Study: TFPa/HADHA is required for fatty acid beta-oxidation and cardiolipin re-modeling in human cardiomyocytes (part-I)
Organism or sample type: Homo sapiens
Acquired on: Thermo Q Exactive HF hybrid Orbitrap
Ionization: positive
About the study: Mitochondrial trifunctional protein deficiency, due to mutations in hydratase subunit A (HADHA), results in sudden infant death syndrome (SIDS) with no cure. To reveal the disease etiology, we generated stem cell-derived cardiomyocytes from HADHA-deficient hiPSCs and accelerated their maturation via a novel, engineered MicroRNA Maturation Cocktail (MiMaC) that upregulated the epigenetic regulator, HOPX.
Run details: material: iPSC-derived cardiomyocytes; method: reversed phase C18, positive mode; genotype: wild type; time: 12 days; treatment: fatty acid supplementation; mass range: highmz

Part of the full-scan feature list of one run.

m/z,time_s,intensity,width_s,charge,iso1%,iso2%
1519.048,38,1.9e5,1,1,99,51
1547.079,38,3.7e4,1,1,101,49
1568.239,200,3.9e5,2,-,-,-
1366.096,200,2.8e5,2,2,96,-
1382.094,200,2.7e5,3,-,-,-
1340.555,200,2.3e5,2,-,-,-
1823.686,200,1.8e5,2,-,-,-
1493.935,200,1.7e5,3,-,-,-
1807.668,200,1.5e5,3,1,97,-
1495.928,200,6.4e4,3,-,-,-
1293.679,200,5.7e4,4,-,-,-
1339.055,201,3.7e5,2,1,64,-
1810.748,201,3.3e5,3,1,30,-
1808.264,201,3.3e5,2,-,-,-
1783.231,201,3.2e5,2,-,-,-
1356.037,201,2.7e5,3,-,-,-
1384.020,201,2.2e5,2,1,52,-
1393.627,201,2.0e5,3,2,146,-
1818.265,201,1.7e5,2,-,-,-
1836.309,201,1.3e5,2,2,159,-
1800.201,201,2.8e5,3,-,-,-
1382.587,202,3.9e5,2,2,90,-
1849.665,202,3.3e5,2,1,111,-
1389.113,202,3.1e5,3,2,157,-
1910.637,202,2.7e5,4,-,-,-
1408.493,202,2.1e5,4,-,-,-
1401.139,202,2.0e5,3,-,-,-
1342.528,202,1.6e5,2,-,-,-
1401.641,202,1.5e5,3,-,-,-
1313.610,225,7.7e4,2,1,85,43
1823.674,225,3.5e4,2,1,106,89
1583.977,230,5.2e4,2,1,103,61
1771.895,230,5.0e4,2,1,96,106
1605.960,230,4.6e4,2,1,90,52
1561.995,230,4.4e4,2,1,99,53
1633.996,230,3.3e5,2,1,96,56
1612.014,230,2.7e5,2,1,96,52
1655.978,230,2.6e5,2,1,103,62
1713.937,230,9.0e4,2,1,104,93
1649.961,230,4.4e4,2,1,89,57
1656.480,230,4.4e4,1,1,70,27
1276.710,230,4.2e4,2,2,152,-
1247.731,230,3.9e4,2,2,145,-
1305.691,230,3.5e4,2,2,121,-
1775.916,231,3.7e4,3,-,-,-
1631.976,233,1.2e5,3,1,100,-
1689.932,233,4.9e4,3,1,93,108
1253.210,233,3.6e4,3,-,-,-
1615.037,233,7.1e4,2,1,48,-
1617.941,233,4.2e4,2,1,65,-
1282.690,233,3.7e4,3,2,129,-
1666.435,234,5.4e4,2,1,116,90
1749.897,234,4.3e4,3,1,119,-
1619.964,234,4.0e4,2,2,162,-
1645.948,234,3.6e4,2,1,91,80
1721.896,234,3.5e4,3,1,94,-
1663.436,234,3.4e4,2,2,131,-
1542.029,234,2.9e5,2,1,90,45
1665.933,234,1.8e5,2,1,113,86
1608.476,234,1.6e5,2,1,83,29
1601.958,234,1.1e5,2,1,92,60
1211.728,234,9.1e4,2,2,128,-
1637.455,234,8.1e4,2,2,111,-
1559.057,234,7.7e4,2,1,83,-
1723.891,234,7.2e4,3,1,101,-
1579.976,234,6.2e4,2,1,108,63
1605.468,234,6.1e4,2,2,141,-
1596.979,234,6.0e4,2,2,158,-
1269.687,234,6.0e4,2,2,124,-
1524.016,234,5.6e4,2,1,114,59
1592.047,234,5.2e4,2,1,54,-
1299.666,234,4.9e4,3,1,82,-
1729.925,234,4.1e4,3,1,81,63
1301.173,234,3.9e4,2,1,59,-
1649.457,234,3.9e4,2,2,116,-
1982.737,234,3.8e4,2,1,99,49
1659.908,234,3.7e4,2,1,97,108
1253.711,234,3.6e4,3,2,90,-
1738.905,234,3.6e4,3,1,74,62
1298.663,234,3.5e4,2,-,-,-
1240.708,234,9.0e4,2,2,130,-
1634.450,234,4.0e4,1,1,86,-
1695.908,234,3.9e4,2,2,109,-
1697.418,234,3.7e4,2,1,72,-
1728.921,234,4.7e4,3,-,-,-
1636.953,234,4.2e4,1,-,-,-
1299.164,234,3.7e4,3,1,113,-
1693.954,234,4.9e4,3,-,-,-
1284.201,234,3.7e4,3,2,80,-
1676.948,234,3.6e4,2,-,-,-
1696.914,234,3.5e4,2,-,-,-
1247.729,235,4.0e4,3,1,70,-
1213.684,236,1.6e5,3,1,63,26
1271.641,236,4.4e4,3,1,61,57
1207.643,243,4.1e4,2,1,62,-
1266.683,243,3.5e4,3,-,-,-
1256.149,243,4.9e4,2,1,87,72
1213.660,243,4.1e4,2,-,-,-
1774.548,243,3.9e4,2,1,75,-
1775.051,243,3.7e4,2,1,54,-
1226.669,243,7.0e4,2,2,129,-
1340.629,243,4.4e4,3,-,-,-
1265.676,243,5.2e4,3,-,-,-
1785.539,243,3.6e4,2,1,72,-
1753.067,243,3.5e4,2,1,41,-
1255.648,243,2.8e5,3,1,73,65
1313.606,243,1.1e5,3,1,72,88
1200.699,243,5.8e4,3,1,30,-
1249.630,243,5.2e4,3,1,62,-
1295.661,243,4.6e4,3,-,-,-
1282.672,243,4.4e4,3,-,-,-
1317.629,243,4.2e4,3,1,64,50
1371.563,243,3.9e4,3,1,85,-
1238.914,243,3.6e4,3,1,87,-
1239.416,244,4.6e4,3,-,-,-
1216.903,247,5.4e4,4,-,-,-
1217.404,248,7.4e4,4,2,78,-
1267.756,249,7.5e4,2,1,79,35
1201.721,249,4.0e4,3,1,71,32
1492.035,249,7.2e4,2,1,92,-
1559.971,249,5.5e4,2,1,95,51
1472.062,249,4.7e4,3,-,-,-
1537.991,249,6.4e4,2,1,83,47
1566.027,249,2.2e5,2,1,85,53
1588.008,249,1.9e5,2,1,95,63
1609.990,249,1.7e5,2,1,103,54
1542.051,249,1.3e5,2,1,84,-
1470.057,249,1.1e5,2,1,91,-
1664.043,249,1.1e5,2,1,90,49
1614.025,249,8.7e4,2,-,-,-
1686.030,249,7.4e4,1,1,98,51
1546.089,249,7.1e4,1,-,-,-
1516.011,249,6.7e4,2,1,93,54
1667.942,249,5.1e4,1,1,104,99
1518.998,249,4.6e4,2,-,-,-
1600.010,249,4.3e4,2,1,105,95
1603.974,249,4.1e4,2,1,85,66
1638.022,249,1.9e5,2,1,89,49
1520.073,249,1.8e5,3,1,96,55
1660.009,249,1.4e5,2,1,98,60
1636.008,249,7.4e4,2,1,88,-
1591.911,249,5.6e4,2,1,105,-
1497.014,249,4.6e4,2,1,66,-
1717.968,249,3.7e4,1,1,95,110
1670.956,249,3.6e4,2,1,83,67
1616.041,250,2.3e5,2,1,85,48
1281.631,250,2.3e5,4,1,73,31
1544.052,250,1.5e5,3,1,79,-
1642.061,250,1.3e5,2,1,91,46
1239.610,250,4.2e4,2,-,-,-
1475.028,250,4.1e4,2,1,102,-
1411.791,250,3.6e4,1,-,-,-
1431.910,250,3.4e4,2,-,-,-
1594.054,250,1.6e5,2,1,77,40
1620.073,250,6.4e4,2,1,105,44
1498.093,250,6.4e4,2,1,96,-
1661.856,250,5.5e4,2,1,126,-
1691.911,251,2.9e5,2,1,87,60
1615.882,251,2.4e5,1,1,109,46
1713.892,251,2.2e5,2,1,80,45
1637.864,251,1.9e5,2,1,93,99
1709.852,251,1.7e5,2,1,124,-
1539.375,251,1.6e5,7,-,-,-
1682.922,251,1.6e5,2,1,128,-
1245.919,251,1.3e5,2,2,126,-
1768.790,251,1.1e5,2,1,118,73
1348.489,251,8.4e4,4,-,-,-
1551.217,251,6.4e4,1,2,130,-
1647.885,251,5.8e4,2,1,148,-
1405.695,251,5.3e4,2,-,-,-
1708.938,251,4.8e4,5,-,-,-
1775.693,251,3.6e5,4,1,111,79
1755.053,251,2.3e5,2,-,-,-
1795.786,251,1.1e5,4,-,-,-
1539.518,251,1.0e5,2,-,-,-
1827.718,251,8.2e4,1,-,-,-
1323.032,251,7.9e4,1,-,-,-
1296.949,251,7.6e4,2,2,95,-
1570.932,251,3.9e4,1,-,-,-
1754.481,251,2.1e5,2,-,-,-
1828.709,251,1.5e5,1,-,-,-
1759.431,251,1.4e5,2,1,117,-
1755.135,251,8.0e4,1,-,-,-
1757.215,251,4.1e4,2,1,92,-
1842.871,251,2.7e5,3,1,34,-
1817.675,251,1.9e5,2,1,141,-
1347.078,252,8.4e4,4,-,-,-
1347.983,252,5.9e4,2,-,-,-
1427.884,253,3.5e5,2,1,123,57
1685.862,253,2.4e5,2,1,94,-
1539.233,253,1.8e5,4,-,-,-
1623.887,253,1.0e5,2,1,132,-
1413.871,253,9.6e4,2,1,66,-
1273.878,253,9.3e4,1,-,-,-
1474.359,253,9.1e4,3,2,262,-
1640.035,253,8.1e4,3,1,82,-
1795.605,253,6.8e4,2,-,-,-
1540.087,253,6.6e4,4,-,-,-
1274.945,253,1.7e5,2,2,120,-
1618.062,253,1.6e5,3,1,86,-
